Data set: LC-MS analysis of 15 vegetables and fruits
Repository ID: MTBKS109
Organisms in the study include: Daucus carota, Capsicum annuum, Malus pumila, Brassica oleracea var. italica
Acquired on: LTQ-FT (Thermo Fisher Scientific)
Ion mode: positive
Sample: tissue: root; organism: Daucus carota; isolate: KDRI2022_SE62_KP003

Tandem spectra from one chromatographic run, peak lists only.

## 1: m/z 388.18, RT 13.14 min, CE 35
288.90 / 100%, 126.89 / 99%, 225.98 / 97%, 324.34 / 96%, 324.98 / 94%, 207.96 / 73%, 144.86 / 68%, 162.87 / 66%, 258.73 / 45%, 306.89 / 35%,
270.91 / 24%, 276.82 / 23%, 257.77 / 16%, 370.07 / 8%, 267.50 / 5%, 191.03 / 5%, 116.04 / 4%, 221.10 / 3%

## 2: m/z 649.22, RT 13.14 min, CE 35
649.48 / 100%, 489.17 / 37%, 326.02 / 24%, 308.43 / 22%, 383.45 / 20%, 550.40 / 11%, 486.62 / 10%

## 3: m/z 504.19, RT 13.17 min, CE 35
161.94 / 100%, 324.92 / 69%, 288.94 / 18%, 335.31 / 8%, 144.03 / 7%, 270.90 / 7%, 486.59 / 5%, 296.28 / 4%, 389.25 / 2%, 162.83 / 2%

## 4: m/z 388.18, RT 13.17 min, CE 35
324.92 / 100%, 288.82 / 56%, 208.05 / 51%, 126.96 / 43%, 162.91 / 30%, 306.89 / 26%, 226.05 / 26%, 258.50 / 19%, 144.90 / 14%, 270.96 / 6%,
276.59 / 6%, 343.02 / 5%, 246.74 / 3%

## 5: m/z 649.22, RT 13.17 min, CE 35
649.29 / 100%, 523.59 / 34%, 288.90 / 33%, 367.56 / 28%, 369.38 / 20%, 307.90 / 18%, 345.42 / 17%, 370.42 / 9%

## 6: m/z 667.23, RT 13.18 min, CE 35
324.92 / 100%, 325.93 / 35%, 649.13 / 31%, 504.84 / 28%, 504.08 / 21%, 470.27 / 18%, 289.96 / 16%, 288.87 / 16%, 324.31 / 15%, 307.08 / 13%,
621.22 / 11%, 487.84 / 9%, 258.56 / 6%, 631.06 / 4%, 234.99 / 4%, 397.65 / 3%, 486.87 / 3%, 192.49 / 2%

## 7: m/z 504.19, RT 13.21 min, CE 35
161.94 / 100%, 324.93 / 98%, 486.59 / 24%, 288.93 / 24%, 270.93 / 15%, 258.40 / 5%, 223.05 / 3%, 144.01 / 3%, 335.49 / 3%

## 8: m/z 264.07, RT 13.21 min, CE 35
245.98 / 100%, 199.99 / 28%, 174.13 / 16%, 249.11 / 11%, 245.17 / 9%, 227.99 / 8%, 198.14 / 7%, 159.84 / 5%, 158.01 / 4%, 182.14 / 2%

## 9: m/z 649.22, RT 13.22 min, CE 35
254.03 / 100%, 516.49 / 77%

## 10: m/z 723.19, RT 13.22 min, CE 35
661.73 / 100%, 561.30 / 40%, 542.77 / 33%, 420.36 / 22%

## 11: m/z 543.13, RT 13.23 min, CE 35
381.07 / 100%, 363.15 / 22%

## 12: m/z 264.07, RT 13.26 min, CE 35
246.03 / 100%, 200.03 / 28%, 228.06 / 9%, 147.68 / 4%, 173.99 / 3%, 217.87 / 2%, 163.97 / 2%, 248.83 / 2%

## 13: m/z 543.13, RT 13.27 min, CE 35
381.07 / 100%, 363.06 / 29%

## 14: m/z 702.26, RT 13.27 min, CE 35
539.88 / 100%, 437.83 / 43%, 503.76 / 16%, 498.97 / 13%, 487.43 / 12%, 429.45 / 10%, 367.14 / 8%, 455.10 / 5%

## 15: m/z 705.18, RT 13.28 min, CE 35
543.15 / 100%, 525.22 / 25%, 381.19 / 11%, 533.28 / 9%, 363.12 / 6%

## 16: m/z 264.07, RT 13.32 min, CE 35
246.02 / 100%, 199.96 / 17%, 228.01 / 15%, 218.07 / 6%, 174.04 / 5%

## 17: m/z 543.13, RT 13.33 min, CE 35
381.04 / 100%, 363.10 / 31%

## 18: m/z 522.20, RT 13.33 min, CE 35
324.93 / 100%, 342.73 / 62%, 270.36 / 21%, 289.05 / 13%, 298.40 / 13%, 271.31 / 13%, 504.81 / 12%, 487.01 / 11%, 486.19 / 11%, 307.02 / 7%,
308.34 / 4%, 288.07 / 4%, 162.73 / 4%, 268.13 / 3%, 312.38 / 3%, 406.43 / 3%, 296.77 / 2%, 269.22 / 2%

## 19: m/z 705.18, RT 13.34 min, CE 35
543.22 / 100%, 525.22 / 30%, 533.28 / 13%, 381.08 / 12%, 363.07 / 7%, 362.12 / 3%

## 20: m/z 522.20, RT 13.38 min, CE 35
324.89 / 100%, 342.96 / 31%, 486.79 / 16%, 504.47 / 15%, 342.20 / 15%, 288.58 / 10%, 270.23 / 9%, 298.36 / 9%, 289.22 / 8%, 306.89 / 6%,
258.85 / 5%, 287.63 / 5%, 271.22 / 4%, 253.04 / 4%, 222.93 / 3%, 247.02 / 2%, 450.71 / 2%, 286.20 / 2%

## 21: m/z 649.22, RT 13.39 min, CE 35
324.90 / 100%, 486.67 / 30%, 288.97 / 29%, 567.30 / 24%, 511.38 / 18%, 498.28 / 5%, 613.30 / 4%

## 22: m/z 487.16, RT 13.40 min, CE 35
324.98 / 100%, 288.62 / 100%, 161.98 / 54%, 163.12 / 24%, 233.12 / 20%, 270.83 / 13%, 276.49 / 11%, 357.17 / 11%, 258.87 / 11%, 231.05 / 10%,
259.99 / 9%

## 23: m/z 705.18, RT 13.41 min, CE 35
543.14 / 100%, 525.24 / 32%, 381.18 / 13%, 533.25 / 11%, 363.17 / 7%, 362.20 / 2%

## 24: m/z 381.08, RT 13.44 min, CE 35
200.95 / 100%, 218.95 / 82%, 363.26 / 4%

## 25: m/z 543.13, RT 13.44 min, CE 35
381.07 / 100%, 363.03 / 53%, 382.10 / 26%, 364.05 / 14%

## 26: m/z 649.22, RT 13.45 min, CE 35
325.00 / 100%, 487.13 / 50%, 246.99 / 42%, 486.25 / 37%, 595.53 / 31%, 432.95 / 29%, 252.85 / 25%, 558.79 / 23%, 613.32 / 23%, 578.55 / 19%,
360.94 / 17%, 307.22 / 16%, 396.73 / 9%, 299.04 / 7%

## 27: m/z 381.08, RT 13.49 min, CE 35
218.89 / 100%, 200.90 / 87%, 320.89 / 8%

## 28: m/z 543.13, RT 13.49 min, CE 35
381.01 / 100%, 363.07 / 52%, 382.11 / 17%, 364.06 / 8%

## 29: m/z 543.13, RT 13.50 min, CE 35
383.04 / 100%, 382.06 / 77%, 365.14 / 58%, 381.08 / 55%, 364.09 / 44%, 363.04 / 27%

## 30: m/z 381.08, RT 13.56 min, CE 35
219.02 / 100%, 200.99 / 79%, 194.25 / 4%, 363.07 / 4%, 308.70 / 4%, 364.46 / 2%

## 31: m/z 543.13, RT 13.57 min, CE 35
381.07 / 100%, 363.07 / 58%, 382.18 / 30%, 364.03 / 18%

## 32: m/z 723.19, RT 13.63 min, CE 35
603.19 / 100%, 561.14 / 97%, 704.38 / 54%, 560.14 / 43%, 381.24 / 28%, 349.30 / 26%, 577.31 / 24%, 684.36 / 23%, 705.09 / 17%

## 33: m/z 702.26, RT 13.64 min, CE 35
530.95 / 100%, 572.08 / 93%, 395.72 / 60%, 655.88 / 56%, 552.31 / 45%, 441.01 / 45%, 258.38 / 45%, 567.97 / 44%, 438.19 / 39%, 612.10 / 38%,
480.38 / 22%, 508.94 / 21%, 571.25 / 19%, 394.39 / 14%, 459.17 / 13%, 356.99 / 8%

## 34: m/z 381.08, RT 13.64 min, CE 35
219.01 / 100%, 220.06 / 91%, 201.92 / 82%, 201.02 / 55%, 235.10 / 14%, 337.85 / 10%, 373.40 / 9%, 333.15 / 9%, 214.30 / 9%, 253.14 / 7%,
245.01 / 6%, 346.39 / 5%, 320.48 / 4%, 284.06 / 4%, 364.22 / 3%, 304.15 / 3%, 249.35 / 2%, 322.14 / 2%

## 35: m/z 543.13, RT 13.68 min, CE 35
381.07 / 100%, 363.09 / 44%

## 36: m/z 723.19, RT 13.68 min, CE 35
350.08 / 100%, 649.86 / 90%, 558.38 / 84%, 551.89 / 83%, 705.07 / 77%, 531.25 / 56%, 706.42 / 56%, 642.16 / 55%, 559.52 / 46%, 643.35 / 41%,
591.08 / 38%, 538.90 / 29%, 218.97 / 26%, 500.62 / 26%, 524.81 / 14%

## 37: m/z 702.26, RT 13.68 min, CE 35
480.23 / 100%, 438.41 / 72%, 610.84 / 72%, 504.06 / 66%, 541.98 / 63%, 428.88 / 56%, 612.20 / 45%, 664.11 / 45%, 278.08 / 40%, 539.29 / 39%,
594.58 / 29%, 641.21 / 25%

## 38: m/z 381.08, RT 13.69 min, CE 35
200.90 / 100%, 219.04 / 90%, 219.95 / 88%, 201.96 / 73%, 364.26 / 46%, 277.45 / 18%, 338.10 / 17%, 218.36 / 13%, 233.90 / 9%, 294.11 / 8%,
212.39 / 7%, 214.15 / 5%, 362.87 / 5%, 303.96 / 4%, 365.38 / 3%, 229.92 / 3%, 272.13 / 3%, 292.12 / 2%

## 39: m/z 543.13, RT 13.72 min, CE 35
381.07 / 100%, 363.06 / 39%, 370.33 / 2%

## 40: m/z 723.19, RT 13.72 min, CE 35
560.33 / 100%, 705.25 / 68%, 396.24 / 51%, 453.21 / 44%, 581.16 / 42%, 441.12 / 40%, 327.27 / 35%, 558.10 / 34%, 381.25 / 33%, 684.28 / 30%,
585.27 / 24%, 704.22 / 24%, 359.33 / 22%, 481.67 / 21%, 589.72 / 16%, 649.99 / 15%, 561.02 / 13%, 362.11 / 12%

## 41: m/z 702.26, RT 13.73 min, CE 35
612.06 / 100%, 363.41 / 47%, 570.12 / 42%, 425.01 / 37%, 509.27 / 20%

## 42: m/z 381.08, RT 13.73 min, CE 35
200.92 / 100%, 219.97 / 90%, 202.04 / 75%, 364.19 / 61%, 218.99 / 57%, 346.24 / 13%, 338.22 / 12%, 345.25 / 8%, 315.98 / 8%, 365.13 / 7%,
336.14 / 5%, 213.87 / 4%, 214.79 / 4%, 302.28 / 3%, 235.32 / 3%, 259.39 / 3%, 309.44 / 3%, 233.91 / 2%

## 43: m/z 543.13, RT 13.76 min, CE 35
381.05 / 100%, 363.06 / 46%, 371.24 / 4%

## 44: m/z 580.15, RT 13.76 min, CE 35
238.04 / 100%, 221.00 / 6%, 201.89 / 5%, 183.90 / 2%

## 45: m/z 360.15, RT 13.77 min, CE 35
344.07 / 100%, 326.09 / 99%, 343.40 / 98%, 325.42 / 58%, 175.12 / 39%, 290.00 / 33%, 246.21 / 29%, 307.93 / 19%, 147.04 / 16%, 296.25 / 15%,
146.03 / 13%, 159.15 / 12%, 276.95 / 11%, 280.15 / 10%, 198.20 / 10%, 129.07 / 9%, 130.07 / 9%, 299.08 / 9%

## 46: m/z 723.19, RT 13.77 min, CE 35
416.17 / 100%, 634.21 / 79%

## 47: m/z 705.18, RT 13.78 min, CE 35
544.22 / 100%, 545.14 / 73%, 365.20 / 38%, 535.45 / 33%, 543.26 / 24%, 545.91 / 12%, 573.05 / 11%, 381.22 / 10%, 527.40 / 9%, 526.23 / 8%,
504.39 / 7%, 363.38 / 7%, 382.14 / 6%, 575.48 / 5%, 599.96 / 5%, 673.08 / 4%, 520.62 / 4%, 647.59 / 3%

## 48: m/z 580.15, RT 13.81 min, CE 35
237.95 / 100%, 220.87 / 6%, 201.91 / 5%, 183.97 / 2%

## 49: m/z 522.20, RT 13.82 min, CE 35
486.43 / 100%, 324.99 / 87%, 288.57 / 55%, 342.95 / 53%, 504.71 / 50%, 522.10 / 32%, 271.19 / 27%, 505.45 / 24%, 298.53 / 20%, 448.35 / 18%,
324.27 / 18%, 342.30 / 16%, 299.41 / 15%, 398.78 / 15%, 180.66 / 14%, 468.32 / 13%, 461.33 / 13%, 296.23 / 12%

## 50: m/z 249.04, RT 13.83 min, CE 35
173.09 / 100%, 230.96 / 62%, 114.75 / 28%, 230.30 / 14%, 204.98 / 13%, 231.89 / 10%, 147.19 / 10%, 206.69 / 10%, 128.98 / 9%, 174.81 / 9%,
199.66 / 9%, 179.55 / 8%, 132.89 / 8%, 189.11 / 7%, 116.92 / 7%, 169.22 / 6%, 160.02 / 6%, 242.37 / 5%

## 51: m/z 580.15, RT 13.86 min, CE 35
237.97 / 100%, 220.99 / 6%, 201.97 / 4%

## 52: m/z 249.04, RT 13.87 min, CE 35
230.90 / 100%, 173.01 / 65%, 231.99 / 25%, 114.78 / 24%, 116.91 / 17%, 192.95 / 11%, 119.69 / 10%, 183.84 / 8%, 146.97 / 6%, 201.91 / 6%,
187.94 / 5%, 187.15 / 5%, 207.06 / 5%, 203.10 / 4%, 161.15 / 4%, 135.10 / 3%, 132.88 / 3%, 154.09 / 3%

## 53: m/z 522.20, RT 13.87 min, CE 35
342.81 / 100%, 325.00 / 87%, 298.56 / 23%, 504.62 / 20%, 486.44 / 15%, 441.95 / 12%, 270.29 / 11%, 342.09 / 9%, 162.87 / 7%, 241.40 / 7%,
271.10 / 7%, 306.56 / 6%, 190.05 / 5%, 503.93 / 4%, 419.30 / 4%, 341.31 / 4%, 389.80 / 3%, 389.19 / 3%

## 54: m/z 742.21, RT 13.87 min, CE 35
237.97 / 100%, 220.94 / 5%, 580.13 / 5%, 579.41 / 3%, 400.05 / 2%

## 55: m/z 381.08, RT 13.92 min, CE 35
200.95 / 100%, 218.94 / 83%, 372.24 / 10%, 264.59 / 6%, 335.20 / 5%, 308.20 / 5%, 237.08 / 4%, 174.10 / 4%, 198.19 / 3%, 246.86 / 3%,
143.16 / 3%, 337.23 / 3%, 282.18 / 3%, 266.19 / 3%, 260.02 / 2%, 169.12 / 2%

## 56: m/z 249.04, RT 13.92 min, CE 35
231.99 / 100%, 230.85 / 89%, 172.98 / 16%, 213.18 / 13%, 147.98 / 10%, 116.97 / 10%, 204.09 / 10%, 203.13 / 9%, 130.00 / 8%, 115.07 / 7%,
184.95 / 7%, 188.01 / 6%, 213.94 / 5%, 120.08 / 5%, 158.89 / 5%, 199.77 / 5%, 100.70 / 4%, 242.48 / 4%

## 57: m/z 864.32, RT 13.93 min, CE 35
550.37 / 100%, 732.05 / 51%, 469.98 / 41%, 478.25 / 33%, 530.92 / 19%, 366.48 / 16%, 692.28 / 16%, 763.10 / 15%, 574.20 / 9%, 660.03 / 6%,
773.22 / 6%

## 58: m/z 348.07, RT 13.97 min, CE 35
135.94 / 100%, 118.91 / 7%

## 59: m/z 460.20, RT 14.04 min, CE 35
297.90 / 100%, 280.14 / 67%, 324.85 / 46%, 288.89 / 25%, 442.24 / 24%, 144.85 / 22%, 279.48 / 19%, 342.77 / 15%, 306.61 / 13%, 162.86 / 12%,
353.76 / 12%, 271.11 / 9%, 439.02 / 8%, 276.79 / 7%, 327.65 / 7%, 296.99 / 6%, 295.29 / 6%, 258.69 / 6%

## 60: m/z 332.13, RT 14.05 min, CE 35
314.10 / 100%, 169.95 / 8%, 151.98 / 7%, 107.94 / 2%
